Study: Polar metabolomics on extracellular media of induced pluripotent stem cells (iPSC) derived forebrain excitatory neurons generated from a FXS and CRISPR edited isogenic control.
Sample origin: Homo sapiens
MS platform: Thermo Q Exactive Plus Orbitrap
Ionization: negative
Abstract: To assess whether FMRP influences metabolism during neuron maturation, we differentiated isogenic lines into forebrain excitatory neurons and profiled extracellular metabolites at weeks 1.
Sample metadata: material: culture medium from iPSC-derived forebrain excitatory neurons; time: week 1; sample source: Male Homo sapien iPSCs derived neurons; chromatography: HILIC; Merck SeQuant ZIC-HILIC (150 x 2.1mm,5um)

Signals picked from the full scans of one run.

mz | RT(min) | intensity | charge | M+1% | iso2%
137.103 | 5.72 | 3.5e5 | - | - | -
128.034 | 5.74 | 9.6e6 | - | - | -
130.086 | 5.76 | 1.3e8 | 1 | 0 | -
106.040 | 5.76 | 1.3e7 | - | - | -
131.089 | 5.76 | 9.0e6 | 1 | 2 | -
107.035 | 5.76 | 7.0e6 | 1 | 4 | -
132.055 | 5.76 | 3.6e6 | - | - | -
145.051 | 5.76 | 3.1e6 | - | - | -
109.039 | 5.76 | 2.4e6 | - | - | -
131.035 | 5.76 | 1.9e6 | - | - | -
158.046 | 5.76 | 4.2e5 | - | - | -
117.020 | 5.76 | 3.8e5 | - | - | -
225.089 | 5.76 | 3.7e5 | - | - | -
184.062 | 5.76 | 3.6e5 | - | - | -
116.024 | 5.76 | 3.3e5 | - | - | -
183.067 | 5.76 | 3.0e5 | - | - | -
201.078 | 5.76 | 3.0e5 | - | - | -
135.030 | 5.76 | 2.9e5 | - | - | -
236.972 | 5.77 | 3.3e5 | - | - | -
89.023 | 5.81 | 1.9e6 | 1 | 3 | -
94.979 | 5.81 | 1.8e6 | - | - | -
130.081 | 5.81 | 8.6e5 | - | - | -
130.082 | 5.81 | 5.6e5 | - | - | -
114.055 | 5.81 | 5.1e5 | - | - | -
131.083 | 5.81 | 5.0e5 | - | - | -
80.964 | 5.83 | 4.6e5 | - | - | -
148.043 | 5.88 | 2.5e6 | - | - | -
203.082 | 5.93 | 1.3e7 | 1 | 11 | -
107.035 | 5.93 | 4.2e6 | - | - | -
497.173 | 5.95 | 3.3e6 | 1 | 19 | 7
130.040 | 5.95 | 7.0e5 | - | - | -
116.049 | 5.95 | 3.0e5 | - | - | -
411.057 | 5.96 | 3.8e5 | 1 | 18 | 11
516.224 | 5.98 | 7.0e5 | - | - | -
463.164 | 5.98 | 5.5e5 | - | - | -
322.069 | 6.02 | 8.5e5 | 1 | 9 | 5
225.064 | 6.05 | 3.5e5 | 1 | 11 | -
278.125 | 6.07 | 9.6e5 | - | - | -
158.081 | 6.07 | 4.6e5 | - | - | -
76.969 | 6.17 | 4.7e5 | - | - | -
106.040 | 6.19 | 8.1e6 | - | - | -
132.056 | 6.19 | 2.2e6 | - | - | -
145.051 | 6.19 | 2.0e6 | - | - | -
118.040 | 6.19 | 9.6e5 | 1 | 7 | -
166.053 | 6.19 | 9.3e5 | - | - | -
133.051 | 6.19 | 7.2e5 | 1 | 8 | -
136.051 | 6.19 | 6.5e5 | 1 | 8 | -
90.008 | 6.19 | 5.8e5 | - | - | -
81.044 | 6.19 | 4.6e5 | - | - | -
89.023 | 6.34 | 1.1e6 | - | - | -
166.053 | 6.34 | 1.0e6 | 1 | 9 | 5
93.033 | 6.34 | 5.4e5 | - | - | -
174.076 | 6.34 | 4.3e5 | 1 | 9 | -
122.975 | 6.39 | 7.5e5 | - | - | -
172.957 | 6.39 | 4.6e5 | - | - | -
76.969 | 6.43 | 5.3e5 | - | - | -
116.066 | 6.48 | 3.0e5 | - | - | -
132.056 | 6.50 | 2.1e6 | - | - | -
145.051 | 6.53 | 1.6e6 | - | - | -
109.039 | 6.53 | 1.4e6 | - | - | -
130.040 | 6.53 | 7.8e5 | - | - | -
92.024 | 6.53 | 6.5e5 | - | - | -
136.051 | 6.53 | 5.2e5 | - | - | -
230.103 | 6.53 | 3.1e5 | 1 | 12 | -
116.070 | 6.55 | 7.6e7 | 1 | 6 | -
76.969 | 6.55 | 6.9e5 | - | - | -
106.980 | 6.55 | 4.7e5 | - | - | -
186.113 | 6.58 | 4.4e5 | - | - | -
117.068 | 6.58 | 2.8e5 | - | - | -
172.061 | 6.60 | 3.8e6 | - | - | -
128.071 | 6.60 | 6.9e5 | - | - | -
80.964 | 6.67 | 4.9e5 | - | - | -
172.061 | 6.70 | 4.2e6 | 1 | 8 | -
128.071 | 6.70 | 7.3e5 | 1 | 7 | -
306.120 | 6.72 | 1.1e6 | 1 | 14 | -
89.023 | 6.72 | 1.0e6 | - | - | -
340.104 | 6.72 | 8.7e5 | 1 | 17 | 2
114.050 | 6.74 | 3.7e5 | - | - | -
94.979 | 6.77 | 3.2e6 | - | - | -
122.975 | 6.77 | 7.9e5 | - | - | -
237.124 | 6.79 | 8.7e5 | - | - | -
134.046 | 6.79 | 4.9e5 | - | - | -
114.015 | 6.79 | 2.6e5 | - | - | -
169.097 | 6.81 | 4.3e5 | 1 | 10 | -
170.996 | 6.81 | 3.5e5 | - | - | -
146.965 | 6.81 | 3.0e5 | - | - | -
114.055 | 6.84 | 9.1e7 | 1 | 6 | -
93.033 | 6.84 | 6.0e5 | - | - | -
115.052 | 6.84 | 3.4e5 | - | - | -
105.018 | 6.84 | 3.0e5 | - | - | -
265.044 | 6.86 | 5.2e5 | 1 | 10 | -
383.123 | 6.87 | 1.3e6 | 1 | 19 | -
180.066 | 6.89 | 1.1e7 | 1 | 11 | -
107.035 | 6.89 | 4.4e6 | - | - | -
91.029 | 6.89 | 9.4e5 | - | - | -
82.028 | 6.89 | 5.8e5 | - | - | -
186.086 | 6.89 | 4.6e5 | - | - | -
112.039 | 6.89 | 3.7e5 | - | - | -
152.001 | 6.89 | 2.8e5 | - | - | -
130.040 | 6.91 | 6.4e5 | - | - | -
